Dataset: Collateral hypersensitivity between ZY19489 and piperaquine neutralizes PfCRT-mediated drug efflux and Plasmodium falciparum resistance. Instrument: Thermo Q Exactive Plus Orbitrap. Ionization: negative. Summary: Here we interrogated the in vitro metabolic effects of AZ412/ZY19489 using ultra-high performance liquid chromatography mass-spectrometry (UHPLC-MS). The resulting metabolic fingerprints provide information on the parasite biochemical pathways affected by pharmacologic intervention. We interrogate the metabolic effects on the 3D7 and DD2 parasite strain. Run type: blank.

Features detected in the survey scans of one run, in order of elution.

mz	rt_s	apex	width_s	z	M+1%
372.276	1194	3.0e5	5	-	-
543.363	1194	2.9e5	5	1	25
346.203	1194	2.8e5	6	-	-
515.368	1194	2.8e5	9	-	-
328.250	1194	2.5e5	6	-	-
486.304	1194	2.0e5	5	-	-
351.224	1194	1.6e5	5	-	-
662.585	1194	1.5e5	5	-	-
342.265	1194	1.4e5	8	-	-
542.367	1194	1.4e5	4	-	-
377.245	1194	1.4e5	47	-	-
329.209	1194	1.3e5	5	-	-
405.271	1194	1.1e5	5	-	-
478.300	1194	9.2e4	3	-	-
413.274	1194	8.6e4	9	-	-
415.355	1194	8.4e4	13	-	-
523.339	1194	8.4e4	4	-	-
389.318	1194	8.1e4	3	-	-
350.174	1194	7.8e4	3	-	-
321.195	1194	7.2e4	5	-	-
421.271	1194	4.8e5	6	1	29
664.492	1194	1.1e5	3	-	-
376.246	1194	9.9e4	3	-	-
277.192	1194	8.8e4	14	-	-
551.407	1194	8.0e4	4	-	-
424.355	1194	7.1e4	6	-	-
415.261	1194	6.9e4	10	-	-
579.473	1195	1.1e5	3	-	-
251.165	1195	9.5e4	8	-	-
481.365	1195	8.2e4	2	-	-
485.396	1195	4.9e5	3	1	31
314.234	1195	4.4e5	6	1	17
263.213	1195	3.9e5	5	-	-
410.255	1195	3.5e5	39	1	21
390.266	1195	3.5e5	9	-	-
557.490	1195	3.2e5	4	1	32
544.433	1195	2.5e5	3	-	-
422.339	1195	2.3e5	5	-	-
499.376	1195	1.9e5	5	-	-
553.423	1195	1.7e5	5	-	-
540.402	1195	1.6e5	5	-	-
531.402	1195	1.4e5	5	-	-
402.264	1195	1.1e5	5	-	-
258.208	1195	9.3e4	11	-	-
499.412	1195	9.2e4	6	-	-
530.418	1195	8.4e4	3	-	-
268.228	1195	6.7e4	2	-	-
367.213	1195	6.6e4	2	-	-
350.921	1195	6.5e4	11	-	-
333.219	1195	6.3e4	5	-	-
503.407	1196	4.3e5	4	1	33
483.342	1196	4.1e5	4	1	28
350.217	1196	3.3e5	6	-	-
511.376	1196	3.2e5	5	1	29
525.391	1196	3.0e5	6	1	33
334.208	1196	2.9e5	6	-	-
514.423	1196	2.7e5	4	1	29
317.201	1196	2.3e5	5	-	-
581.418	1196	2.3e5	5	-	-
291.198	1196	2.3e5	5	-	-
596.465	1196	2.0e5	5	-	-
515.407	1196	2.0e5	7	-	-
349.221	1196	2.0e5	6	-	-
326.165	1196	1.9e5	5	-	-
501.391	1196	1.9e5	5	-	-
866.476	1196	1.8e5	5	1	50
584.465	1196	1.7e5	5	-	-
364.193	1196	1.5e5	5	-	-
386.211	1196	1.4e5	7	-	-
583.434	1196	1.4e5	5	-	-
582.449	1196	1.4e5	6	-	-
389.303	1196	1.3e5	5	-	-
529.386	1196	1.3e5	5	-	-
459.345	1196	1.3e5	5	-	-
494.397	1196	1.3e5	7	-	-
363.197	1196	1.3e5	4	-	-
562.451	1196	1.3e5	4	-	-
540.438	1196	1.1e5	5	-	-
542.418	1196	1.1e5	3	-	-
579.402	1196	1.1e5	4	-	-
600.460	1196	1.0e5	3	-	-
556.433	1196	1.0e5	4	-	-
554.417	1196	1.0e5	3	-	-
407.204	1196	1.0e5	3	-	-
598.444	1196	9.9e4	4	-	-
624.460	1196	9.7e4	3	-	-
408.200	1196	9.7e4	3	-	-
580.434	1196	8.4e4	4	-	-
443.349	1196	7.8e4	32	-	-
319.216	1196	7.4e4	2	-	-
545.380	1196	7.3e4	3	-	-
404.265	1196	6.8e4	3	-	-
495.381	1196	6.4e4	4	-	-
610.444	1196	6.2e4	2	-	-
510.391	1196	8.1e4	4	-	-
316.229	1197	8.2e4	8	-	-
403.282	1197	6.7e4	3	-	-
282.227	1197	6.1e4	5	-	-
401.258	1198	3.6e5	6	1	20
365.281	1198	2.9e5	7	1	25
644.381	1198	2.4e5	5	1	39
426.323	1198	1.6e5	6	-	-
539.407	1198	1.1e5	5	-	-
471.362	1198	9.9e4	4	-	-
480.381	1198	7.2e4	5	-	-
319.198	1198	6.8e4	2	-	-
260.166	1198	6.7e4	4	-	-
510.428	1198	6.7e4	2	-	-
586.481	1198	1.2e5	4	-	-
428.277	1198	9.8e4	7	-	-
438.306	1198	9.4e4	50	-	-
528.475	1198	9.1e4	15	-	-
568.433	1198	8.1e4	4	-	-
509.396	1198	6.7e4	5	-	-
454.301	1198	6.6e4	5	-	-
476.302	1198	6.1e4	10	-	-
316.169	1198	5.8e4	2	-	-
279.244	1199	5.2e5	5	1	18
487.412	1199	3.8e5	3	1	28
471.381	1199	3.0e5	8	1	27
483.381	1199	1.6e5	7	-	-
321.255	1199	9.6e4	20	-	-
307.155	1199	9.2e4	5	-	-
394.308	1199	7.7e4	3	-	-
313.239	1199	5.6e4	6	-	-
324.255	1199	3.0e5	6	-	-
426.250	1199	1.8e5	6	-	-
400.318	1199	8.7e4	4	-	-
350.175	1199	7.1e4	3	-	-
377.259	1199	7.0e4	2	-	-
333.255	1199	7.0e4	14	-	-
464.302	1199	6.8e4	4	-	-
377.282	1199	6.5e4	3	-	-
401.266	1199	5.9e4	3	-	-
402.206	1199	5.7e4	2	-	-
338.271	1199	5.5e4	2	-	-
565.423	1200	4.5e5	7	1	32
302.234	1200	2.5e5	6	-	-
292.205	1200	2.4e5	5	-	-
428.314	1200	2.0e5	7	-	-
451.355	1200	1.9e5	9	-	-
567.439	1200	1.5e5	7	-	-
385.233	1200	1.0e5	5	-	-
388.250	1200	9.3e4	38	-	-
388.227	1200	7.8e4	25	-	-
306.172	1200	7.5e4	6	-	-
428.285	1200	6.5e4	6	-	-
409.243	1200	6.2e4	3	-	-
341.281	1200	6.2e4	5	-	-
426.287	1200	5.7e4	5	-	-
616.363	1201	3.2e5	5	1	34
388.233	1201	2.0e5	5	-	-
455.277	1201	9.8e4	10	-	-
368.292	1201	9.1e4	4	-	-
398.311	1201	7.2e4	9	-	-
294.202	1201	6.9e4	2	-	-
311.198	1201	6.8e4	9	-	-
366.248	1201	6.5e4	5	-	-
369.313	1201	2.3e5	7	-	-
475.355	1201	1.9e5	6	-	-
431.256	1201	9.4e4	28	-	-
387.237	1201	8.5e4	4	-	-
407.269	1201	6.9e4	5	-	-
612.332	1201	6.5e4	3	-	-
397.235	1201	5.6e4	6	-	-
421.156	1202	5.2e5	5	1	20
285.219	1202	4.0e5	5	-	-
345.240	1202	3.4e5	5	-	-
308.224	1202	3.3e5	13	-	-
309.255	1202	1.3e5	5	-	-
668.394	1202	1.2e5	3	-	-
271.192	1202	1.1e5	4	-	-
437.266	1202	1.1e5	59	-	-
431.313	1202	9.6e4	10	-	-
712.493	1202	8.9e4	5	-	-
448.175	1202	7.2e4	3	-	-
452.266	1202	6.3e4	17	-	-
441.371	1202	6.3e4	5	-	-
283.264	1202	4.5e5	34	1	20
523.412	1202	2.1e5	13	1	36
283.192	1202	1.0e5	14	-	-
386.235	1202	9.6e4	6	-	-
413.232	1202	8.7e4	4	-	-
411.360	1202	7.8e4	11	-	-
288.197	1202	7.3e4	4	-	-
385.179	1202	6.8e4	2	-	-
475.282	1202	6.8e4	15	-	-
279.180	1202	6.3e4	3	-	-
362.217	1202	6.3e4	4	-	-
320.182	1202	6.1e4	3	-	-
700.989	1203	1.3e5	3	-	-
400.249	1203	8.7e4	5	-	-
267.160	1203	6.6e4	3	-	-
414.229	1203	1.3e5	6	-	-
496.412	1203	8.3e4	6	-	-
428.245	1203	7.0e4	2	-	-
477.370	1203	5.7e4	5	-	-
357.196	1204	2.9e5	5	-	-
365.318	1204	1.8e5	5	-	-
402.286	1204	6.5e4	9	-	-
